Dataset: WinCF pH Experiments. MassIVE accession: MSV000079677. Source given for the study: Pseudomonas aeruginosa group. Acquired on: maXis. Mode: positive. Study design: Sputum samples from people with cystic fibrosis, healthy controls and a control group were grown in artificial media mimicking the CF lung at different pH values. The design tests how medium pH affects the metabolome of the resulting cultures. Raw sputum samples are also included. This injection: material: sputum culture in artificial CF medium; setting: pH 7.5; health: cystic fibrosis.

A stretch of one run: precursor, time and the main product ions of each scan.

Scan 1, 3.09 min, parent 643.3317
msms = [(114.9270, 148), (129.1007, 220), (132.0124, 134), (132.1025, 237), (148.0599, 115), (156.0846, 132), (163.0799, 124), (183.1498, 115), (189.0909, 155), (210.0978, 117), (211.1305, 115), (224.1045, 115), (226.1206, 138), (229.1546, 999), (230.1552, 241), (241.0628, 115), (245.0728, 295), (259.0914, 239), (286.1379, 571), (295.0946, 117), (302.0995, 138), (310.1667, 124), (311.1757, 120), (334.1615, 144), (352.1505, 132), (387.1768, 239), (399.1689, 159), (401.1432, 120), (408.2209, 117), (415.1822, 175), (416.1913, 202), (428.2977, 120), (441.2398, 128), (512.2310, 113), (529.7480, 159), (559.3062, 113)]

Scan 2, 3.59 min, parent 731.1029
msms = [(106.0492, 133), (123.8502, 140), (127.0853, 119), (132.0469, 147), (190.1067, 114), (225.1136, 161), (227.1265, 119), (237.0617, 114), (247.1064, 114), (248.1637, 107), (263.2734, 107), (266.1211, 130), (270.0966, 114), (297.0961, 159), (312.0675, 152), (318.1400, 112), (353.1577, 130), (355.0644, 318), (356.0686, 278), (357.0772, 121), (371.2008, 138), (377.0441, 999), (378.0436, 223), (379.0497, 114), (380.0765, 161), (397.0855, 123), (414.1872, 114), (429.0186, 135), (445.2805, 123), (505.0725, 147), (520.1395, 119), (532.9977, 140), (599.3220, 109), (616.0110, 109), (616.1195, 135), (652.3135, 116)]

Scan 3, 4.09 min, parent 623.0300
msms = [(110.0596, 175), (137.0314, 158), (143.9172, 180), (166.0579, 170), (171.0649, 119), (184.0793, 170), (185.0214, 122), (193.0642, 183), (199.0985, 160), (199.1855, 188), (227.0455, 140), (236.9361, 137), (248.0070, 147), (269.9690, 137), (296.8801, 160), (374.0166, 137), (379.1511, 178), (391.9742, 175), (393.9717, 137), (403.9275, 125), (405.6872, 165), (413.9680, 140), (415.9805, 188), (464.2441, 150), (477.9939, 252), (478.0896, 140), (479.0126, 140), (517.2510, 132), (539.9402, 130), (540.0115, 506), (540.7581, 173), (558.0306, 173), (564.6599, 158), (571.3538, 137), (621.3653, 132), (623.0349, 999)]

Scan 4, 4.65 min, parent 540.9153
msms = [(153.0015, 214), (154.1045, 121), (154.9879, 112), (175.8505, 139), (182.0700, 115), (191.1028, 115), (196.8974, 112), (202.9522, 172), (203.9521, 126), (210.0688, 238), (211.1107, 159), (281.1245, 119), (310.2688, 119), (348.0587, 130), (352.9458, 472), (353.0158, 121), (353.9516, 130), (354.9497, 999), (354.9943, 143), (355.9475, 135), (356.9520, 174), (379.0377, 373), (379.1126, 128), (380.0350, 296), (381.0341, 593), (381.0750, 146), (382.3940, 117), (415.0979, 121), (434.0066, 128), (442.9408, 128), (451.4931, 117), (457.9529, 190), (461.9345, 117), (463.0417, 148), (538.9146, 289), (540.9077, 256)]

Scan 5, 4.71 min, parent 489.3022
msms = [(119.0875, 392), (121.0675, 293), (139.0889, 241), (167.0974, 250), (173.0778, 220), (185.0916, 254), (204.8441, 250), (209.1309, 220), (219.1834, 301), (221.0058, 172), (233.1449, 215), (245.0045, 319), (253.1229, 289), (263.1602, 293), (269.2279, 181), (269.9590, 198), (270.9332, 224), (333.1504, 177), (339.2625, 172), (353.2096, 207), (373.1599, 198), (376.2882, 189), (413.2675, 646), (414.2622, 336), (416.3051, 181), (419.2711, 185), (434.2753, 185), (469.2769, 241), (470.2868, 935), (471.2894, 181), (471.2972, 185), (473.2814, 172), (480.8485, 250), (483.8392, 181), (487.3785, 211), (489.3011, 999)]

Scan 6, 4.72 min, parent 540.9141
msms = [(152.9994, 214), (154.9949, 37), (183.0759, 27), (196.1919, 22), (200.9530, 78), (202.9512, 95), (209.0575, 35), (210.0671, 183), (211.0689, 52), (274.0245, 43), (275.0279, 27), (299.1064, 48), (352.9472, 843), (353.0027, 23), (353.9509, 86), (354.9461, 999), (355.2226, 22), (355.9457, 119), (378.0217, 31), (379.0334, 528), (380.0367, 185), (381.0307, 568), (381.0749, 46), (382.0344, 106), (383.0378, 31), (442.9269, 38), (444.9311, 68), (445.9236, 30), (457.9479, 20), (459.9525, 43), (460.9557, 36), (461.9467, 29), (538.9138, 172), (539.0244, 22), (540.9139, 344)]

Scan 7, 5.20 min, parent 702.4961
msms = [(114.0529, 82), (144.8413, 68), (164.9279, 80), (184.0724, 999), (185.0793, 101), (196.8440, 62), (217.0636, 98), (229.1526, 79), (267.7458, 83), (287.9033, 85), (288.2890, 809), (289.2939, 119), (290.2955, 123), (299.0688, 88), (300.9521, 86), (313.9448, 76), (316.1853, 59), (321.2420, 70), (322.2440, 76), (373.2786, 92), (401.2227, 77), (419.2381, 80), (431.9087, 59), (437.1960, 71), (445.1453, 70), (450.9263, 65), (465.1346, 68), (480.1468, 62), (524.9777, 96), (551.8050, 73), (579.9708, 65), (589.1747, 59), (598.1826, 67), (626.4733, 71), (645.0472, 64), (675.0374, 62)]

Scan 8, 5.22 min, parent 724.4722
msms = [(102.0669, 90), (223.0198, 94), (263.1666, 107), (277.0728, 70), (284.8726, 85), (286.9531, 81), (304.2822, 111), (304.8754, 120), (306.2166, 87), (310.2677, 92), (329.1172, 113), (353.0228, 117), (353.0676, 109), (368.8869, 81), (386.0052, 90), (399.1552, 115), (406.0031, 92), (437.1935, 999), (438.2017, 412), (439.2035, 224), (446.1821, 87), (453.1880, 113), (454.3478, 90), (461.0968, 98), (463.0281, 124), (464.0296, 81), (464.9120, 85), (491.1728, 98), (522.7442, 79), (545.8959, 90), (554.9897, 85), (575.0796, 75), (625.2952, 107), (652.8304, 87), (672.2468, 113), (674.8004, 107)]

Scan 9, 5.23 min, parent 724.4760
msms = [(193.1305, 91), (213.1690, 91), (288.2782, 109), (296.8527, 159), (303.1600, 95), (311.2742, 109), (316.0656, 111), (318.8528, 172), (345.9017, 118), (361.2345, 104), (381.0383, 93), (393.1696, 127), (437.1931, 999), (437.2761, 129), (438.1992, 602), (438.2862, 100), (439.2005, 116), (440.2443, 118), (440.8868, 113), (440.9619, 93), (441.0830, 88), (443.1774, 113), (462.8360, 100), (463.1654, 97), (470.9494, 116), (533.2635, 109), (542.4788, 95), (544.4668, 106), (552.1373, 100), (597.0512, 120), (605.2095, 127), (631.1047, 181), (650.2534, 127), (661.9690, 93), (682.1842, 100), (685.3757, 97)]

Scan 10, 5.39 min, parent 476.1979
msms = [(100.0759, 82), (121.0696, 67), (134.0115, 73), (155.0680, 69), (186.0717, 75), (188.1082, 77), (213.9749, 118), (215.0244, 82), (217.1926, 79), (231.9832, 65), (256.2538, 96), (272.1318, 64), (283.0571, 91), (319.1365, 101), (319.1922, 335), (320.1939, 145), (320.2561, 97), (321.0916, 82), (323.1939, 92), (326.0627, 69), (333.1429, 75), (335.1665, 116), (335.1980, 74), (336.7845, 79), (337.0399, 75), (337.2047, 999), (337.3940, 69), (338.2079, 211), (339.2014, 75), (353.1807, 186), (355.0423, 68), (355.1135, 68), (355.2209, 177), (356.2186, 101), (363.3301, 73), (435.1827, 73)]

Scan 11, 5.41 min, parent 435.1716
msms = [(107.0886, 180), (112.0451, 97), (119.0860, 383), (120.0879, 93), (124.9895, 104), (135.0799, 267), (136.0625, 139), (136.0839, 122), (136.9171, 158), (154.9348, 137), (189.0388, 116), (190.9512, 108), (227.0719, 102), (235.1185, 106), (249.1504, 102), (274.9161, 97), (279.6892, 155), (280.7473, 93), (291.9307, 91), (299.1511, 110), (319.1928, 369), (320.1994, 172), (337.2097, 999), (338.2038, 162), (338.2158, 228), (341.2090, 100), (353.1955, 110), (355.2103, 437), (356.2274, 106), (357.1839, 114), (360.1993, 114), (370.0786, 130), (373.2285, 135), (379.1658, 112), (425.1806, 112), (433.2976, 114)]

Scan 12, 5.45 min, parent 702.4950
msms = [(81.0164, 40), (125.0052, 41), (182.9210, 38), (183.8281, 41), (184.0738, 586), (222.9190, 34), (263.1344, 34), (268.2569, 41), (270.2858, 32), (276.3388, 38), (279.1879, 33), (286.2657, 75), (286.8589, 34), (288.2409, 44), (288.2899, 999), (289.2939, 311), (290.2948, 78), (290.9844, 34), (297.8774, 32), (314.0156, 40), (338.2199, 33), (343.1325, 32), (359.1820, 39), (364.2744, 40), (400.9604, 35), (418.1973, 34), (422.9464, 36), (426.8059, 36), (439.1312, 44), (443.0178, 37), (506.9365, 32), (537.1813, 43), (542.8815, 35), (548.7839, 39), (565.9167, 38), (613.1669, 36)]
